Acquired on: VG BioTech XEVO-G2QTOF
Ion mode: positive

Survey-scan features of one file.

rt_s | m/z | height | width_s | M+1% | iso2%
7 | 141.956 | 3.4e1 | 3 | - | -
10 | 141.958 | 7.2e1 | 3 | - | -
15 | 97.968 | 8.8e1 | 3 | - | -
23 | 141.958 | 6.1e1 | 2 | - | -
24 | 97.970 | 6.5e1 | 3 | - | -
28 | 97.966 | 5.6e1 | 5 | - | -
35 | 141.959 | 5.5e1 | 6 | - | -
37 | 97.970 | 6.8e1 | 2 | - | -
41 | 97.967 | 7.2e1 | 4 | - | -
104 | 142.122 | 6.5e2 | 2 | - | -
109 | 103.052 | 5.8e1 | 4 | - | -
109 | 121.064 | 2.0e3 | 4 | - | -
111 | 122.066 | 9.3e1 | 5 | - | -
112 | 140.107 | 2.6e2 | 7 | - | -
114 | 82.064 | 1.8e2 | 5 | - | -
115 | 82.066 | 1.0e2 | 6 | - | -
124 | 151.074 | 1.8e3 | 3 | - | -
124 | 91.054 | 2.5e2 | 3 | - | -
142 | 164.072 | 2.8e2 | 2 | - | -
143 | 136.077 | 7.5e1 | 5 | - | -
161 | 117.034 | 2.5e2 | 5 | - | -
161 | 89.108 | 1.4e2 | 3 | - | -
162 | 177.054 | 1.0e3 | 3 | - | -
162 | 145.028 | 5.9e2 | 4 | - | -
162 | 265.156 | 8.3e2 | 3 | - | -
162 | 89.038 | 6.0e1 | 2 | - | -
164 | 146.031 | 4.8e1 | 4 | - | -
170 | 691.193 | 1.2e2 | 5 | - | -
176 | 303.050 | 2.3e3 | 2 | - | -
176 | 465.103 | 1.4e3 | 3 | - | -
176 | 627.166 | 2.7e2 | 2 | - | -
176 | 467.108 | 2.0e2 | 2 | - | -
176 | 129.054 | 1.4e2 | 1 | - | -
176 | 612.164 | 1.2e2 | 2 | - | -
177 | 611.171 | 1.3e2 | 1 | - | -
186 | 145.028 | 4.7e2 | 5 | - | -
186 | 117.033 | 1.7e2 | 7 | - | -
188 | 135.044 | 2.8e2 | 5 | - | -
199 | 640.286 | 5.0e2 | 2 | - | -
199 | 623.268 | 1.6e2 | 3 | - | -
199 | 641.278 | 1.5e2 | 3 | - | -
201 | 438.200 | 1.1e2 | 5 | - | -
204 | 404.185 | 1.8e2 | 5 | - | -
204 | 171.082 | 1.7e2 | 7 | - | -
204 | 139.079 | 1.2e2 | 5 | - | -
206 | 283.165 | 5.2e1 | 7 | - | -
209 | 149.095 | 1.7e2 | 4 | - | -
212 | 626.302 | 1.4e3 | 3 | 41 | -
212 | 590.278 | 4.6e2 | 2 | - | -
213 | 608.292 | 4.5e2 | 3 | - | -
214 | 171.079 | 8.7e1 | 3 | - | -
214 | 625.297 | 8.6e1 | 2 | - | -
220 | 145.077 | 1.4e2 | 2 | - | -
237 | 229.045 | 1.1e2 | 4 | - | -
238 | 183.042 | 5.0e1 | 3 | - | -
251 | 213.054 | 9.3e1 | 7 | - | -
251 | 153.021 | 1.1e2 | 2 | - | -
252 | 287.055 | 2.7e3 | 7 | 18 | -
252 | 121.027 | 1.6e2 | 2 | - | -
252 | 153.013 | 1.4e2 | 6 | - | -
275 | 187.108 | 4.4e1 | 8 | - | -
276 | 404.190 | 2.2e3 | 2 | - | -
276 | 283.170 | 2.1e3 | 4 | 22 | -
276 | 572.267 | 1.8e3 | 5 | - | -
276 | 169.085 | 1.7e3 | 5 | - | -
276 | 422.199 | 1.6e3 | 2 | 28 | -
276 | 171.080 | 1.2e3 | 5 | - | -
276 | 173.096 | 8.4e2 | 3 | - | -
276 | 123.081 | 4.4e2 | 3 | - | -
276 | 125.095 | 3.2e2 | 2 | - | -
276 | 149.095 | 2.0e2 | 6 | - | -
276 | 125.058 | 1.7e2 | 6 | - | -
276 | 536.262 | 1.1e2 | 5 | - | -
276 | 122.025 | 1.0e2 | 4 | - | -
276 | 109.062 | 6.1e1 | 7 | - | -
276 | 151.079 | 5.4e1 | 4 | - | -
277 | 590.278 | 9.4e3 | 5 | 37 | 5
277 | 239.138 | 6.3e1 | 6 | - | -
277 | 107.083 | 4.8e1 | 7 | - | -
277 | 299.142 | 4.0e1 | 4 | - | -
277 | 97.068 | 2.7e1 | 7 | - | -
285 | 169.081 | 7.2e1 | 10 | - | -
285 | 420.186 | 3.4e1 | 6 | - | -
290 | 122.027 | 9.0e1 | 6 | - | -
292 | 95.085 | 1.8e2 | 2 | - | -
292 | 121.099 | 6.9e1 | 5 | - | -
293 | 135.116 | 8.9e2 | 3 | - | -
314 | 171.080 | 1.0e2 | 5 | - | -
315 | 122.027 | 8.7e2 | 4 | - | -
315 | 161.094 | 5.7e1 | 3 | - | -
316 | 122.023 | 1.7e2 | 3 | - | -
322 | 283.172 | 2.2e2 | 9 | - | -
328 | 123.079 | 3.7e2 | 12 | - | -
331 | 95.086 | 4.4e1 | 10 | - | -
336 | 169.082 | 1.9e2 | 15 | - | -
351 | 123.080 | 3.6e2 | 9 | - | -
351 | 125.094 | 4.6e1 | 6 | - | -
354 | 169.086 | 2.0e2 | 7 | - | -
375 | 551.217 | 1.3e2 | 4 | - | -
375 | 551.240 | 8.3e1 | 4 | - | -
375 | 169.086 | 2.4e2 | 3 | - | -
404 | 423.290 | 3.3e2 | 2 | - | -
404 | 424.288 | 1.4e2 | 2 | - | -
413 | 469.258 | 1.1e3 | 4 | - | -
413 | 283.167 | 7.7e2 | 2 | - | -
413 | 169.086 | 6.8e2 | 4 | - | -
413 | 265.158 | 4.3e2 | 4 | - | -
414 | 123.080 | 1.8e2 | 3 | - | -
415 | 470.263 | 2.5e2 | 5 | - | -
415 | 125.096 | 8.3e1 | 4 | - | -
415 | 171.082 | 5.7e1 | 5 | - | -
454 | 497.275 | 1.1e2 | 3 | - | -
490 | 449.221 | 7.8e1 | 4 | - | -
511 | 518.328 | 2.4e2 | 2 | - | -
512 | 184.071 | 2.6e2 | 2 | - | -
547 | 184.072 | 3.2e2 | 1 | - | -
547 | 521.344 | 5.5e1 | 3 | - | -
547 | 520.352 | 1.0e2 | 2 | - | -
548 | 520.340 | 1.6e2 | 4 | - | -
673 | 224.165 | 2.6e2 | 7 | - | -
676 | 124.112 | 1.5e2 | 2 | - | -
699 | 225.167 | 4.5e1 | 3 | - | -
700 | 224.165 | 2.6e2 | 4 | - | -
705 | 224.157 | 1.9e2 | 5 | - | -
709 | 224.164 | 2.9e2 | 2 | - | -
710 | 124.113 | 1.5e2 | 3 | - | -
724 | 225.168 | 5.2e1 | 12 | - | -
725 | 124.111 | 7.3e1 | 5 | - | -
727 | 224.173 | 5.3e1 | 4 | - | -
740 | 224.165 | 3.1e2 | 2 | - | -
748 | 224.162 | 2.3e2 | 8 | - | -
760 | 124.111 | 1.1e2 | 20 | - | -
760 | 224.164 | 2.0e2 | 8 | - | -
807 | 97.968 | 1.2e2 | 4 | - | -
812 | 97.965 | 1.4e2 | 3 | - | -
816 | 141.958 | 9.8e1 | 4 | - | -
820 | 97.969 | 2.0e2 | 3 | - | -
820 | 97.963 | 6.8e1 | 4 | - | -
822 | 95.972 | 2.9e1 | 2 | - | -
826 | 141.956 | 9.7e1 | 2 | - | -
833 | 97.967 | 1.7e2 | 4 | - | -
840 | 141.963 | 3.6e1 | 3 | - | -
842 | 97.969 | 1.5e2 | 10 | - | -
842 | 97.964 | 9.0e1 | 3 | - | -
849 | 97.966 | 6.5e1 | 3 | - | -
850 | 97.969 | 1.3e2 | 4 | - | -
850 | 141.957 | 8.5e1 | 2 | - | -
862 | 141.957 | 9.8e1 | 2 | - | -
864 | 141.949 | 5.4e1 | 4 | - | -
870 | 97.966 | 8.9e1 | 3 | - | -
870 | 97.969 | 1.6e2 | 3 | - | -
873 | 141.957 | 7.5e1 | 3 | - | -
878 | 97.966 | 7.8e1 | 2 | - | -
882 | 96.959 | 3.9e1 | 4 | - | -
884 | 97.968 | 9.1e1 | 6 | - | -
894 | 141.958 | 7.3e1 | 5 | - | -
